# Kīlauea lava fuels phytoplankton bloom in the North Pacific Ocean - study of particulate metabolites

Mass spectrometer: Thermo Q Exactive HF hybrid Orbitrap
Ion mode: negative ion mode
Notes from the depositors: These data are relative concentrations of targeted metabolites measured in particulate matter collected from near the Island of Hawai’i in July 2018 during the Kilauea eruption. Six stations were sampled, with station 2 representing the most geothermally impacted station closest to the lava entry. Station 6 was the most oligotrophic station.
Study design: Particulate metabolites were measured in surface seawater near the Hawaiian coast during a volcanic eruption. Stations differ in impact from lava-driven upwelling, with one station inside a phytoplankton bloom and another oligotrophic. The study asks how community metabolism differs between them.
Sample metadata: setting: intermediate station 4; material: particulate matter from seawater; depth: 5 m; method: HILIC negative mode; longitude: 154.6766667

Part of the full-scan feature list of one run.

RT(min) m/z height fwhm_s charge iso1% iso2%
8.01 61.017 2.5e5 16 - - -
8.01 156.996 9.0e4 16 - - -
8.01 212.873 6.4e4 5 - - -
8.02 136.039 1.5e5 15 - - -
8.02 338.910 7.7e4 21 - - -
8.04 268.071 1.8e5 98 - - -
8.04 129.091 7.8e4 7 - - -
8.05 184.007 9.7e4 15 - - -
8.05 161.045 6.8e4 15 - - -
8.05 154.087 6.8e4 27 - - -
8.07 133.017 6.8e4 8 - - -
8.08 60.967 1.7e5 13 - - -
8.08 212.937 6.9e4 9 - - -
8.10 93.033 2.4e5 99 - - -
8.11 109.040 3.2e5 6 - - -
8.11 60.869 3.1e5 6 - - -
8.11 235.954 9.4e4 17 - - -
8.11 98.024 8.7e4 17 - - -
8.11 211.282 7.3e4 35 - - -
8.11 325.185 6.7e4 15 - - -
8.13 345.131 2.4e5 16 - - -
8.13 206.952 1.3e5 9 - - -
8.13 192.972 6.0e4 13 - - -
8.14 228.070 8.7e4 15 - - -
8.16 180.052 3.3e5 12 - - -
8.16 190.974 1.6e5 25 - - -
8.16 146.045 1.1e5 14 - - -
8.16 192.911 8.1e4 18 - - -
8.16 172.976 6.6e4 13 - - -
8.17 348.870 1.7e5 39 - - -
8.17 164.035 1.2e5 35 - - -
8.19 61.036 1.2e5 19 - - -
8.20 134.981 1.3e5 65 - - -
8.20 237.871 1.1e5 25 - - -
8.22 242.079 2.0e5 14 - - -
8.22 60.979 1.2e5 5 - - -
8.22 311.169 7.1e4 14 - - -
8.23 208.934 1.5e5 14 - - -
8.23 107.933 1.0e5 35 - - -
8.25 156.943 1.1e5 33 - - -
8.27 232.925 1.4e5 30 - - -
8.27 98.024 8.1e4 8 - - -
8.28 160.061 7.2e4 7 - - -
8.28 95.975 6.4e4 17 - - -
8.30 173.957 1.8e5 24 - - -
8.30 61.005 1.2e5 20 - - -
8.30 228.070 8.9e4 21 - - -
8.30 60.967 7.9e4 9 - - -
8.30 184.007 5.1e4 5 - - -
8.31 155.001 8.2e4 17 - - -
8.31 112.998 7.3e4 20 - - -
8.31 127.896 5.7e4 9 - - -
8.33 61.009 8.4e4 10 - - -
8.33 214.833 7.1e4 15 - - -
8.33 212.834 5.8e4 4 - - -
8.34 346.872 2.1e5 89 - - -
8.36 227.743 9.9e4 13 - - -
8.37 215.129 1.7e5 9 - - -
8.37 293.177 8.1e4 9 - - -
8.37 426.839 7.3e4 19 - - -
8.39 151.039 9.7e4 15 - - -
8.39 199.170 8.7e4 27 - - -
8.39 61.010 8.7e4 4 - - -
8.39 212.873 6.5e4 24 - - -
8.39 428.838 5.7e4 7 - - -
8.39 140.071 5.6e4 6 - - -
8.40 60.974 1.2e5 31 - - -
8.40 205.999 8.8e4 8 - - -
8.42 190.022 2.6e5 11 - - -
8.42 157.050 6.8e4 15 - - -
8.42 159.014 5.5e4 9 - - -
8.43 101.023 2.6e5 15 - - -
8.43 268.740 6.9e4 5 - - -
8.45 201.113 1.2e5 12 - - -
8.45 129.091 7.8e4 22 - - -
8.45 154.087 6.6e4 4 - - -
8.45 117.018 6.1e4 13 - - -
8.46 115.039 7.6e4 44 - - -
8.46 256.879 6.6e4 6 - - -
8.46 161.101 6.3e4 12 - - -
8.48 214.081 2.9e5 38 - - -
8.48 283.130 2.5e5 16 - - -
8.48 332.860 2.0e5 38 - - -
8.48 330.862 2.0e5 21 - - -
8.48 260.781 1.1e5 7 - - -
8.49 148.112 7.9e4 13 - - -
8.51 258.783 1.1e5 17 - - -
8.51 156.996 5.1e4 11 - - -
8.52 265.120 7.7e4 12 - - -
8.54 89.023 1.2e5 79 - - -
8.55 255.882 1.5e5 48 - - -
8.55 223.894 1.3e5 12 - - -
8.55 227.202 8.1e4 8 - - -
8.55 266.742 7.7e4 10 - - -
8.55 218.896 7.2e4 7 - - -
8.57 221.896 2.1e5 16 - - -
8.58 171.847 2.7e5 54 - - -
8.58 61.027 1.3e5 13 - - -
8.60 181.842 2.5e5 20 - - -
8.60 212.018 6.4e4 6 - - -
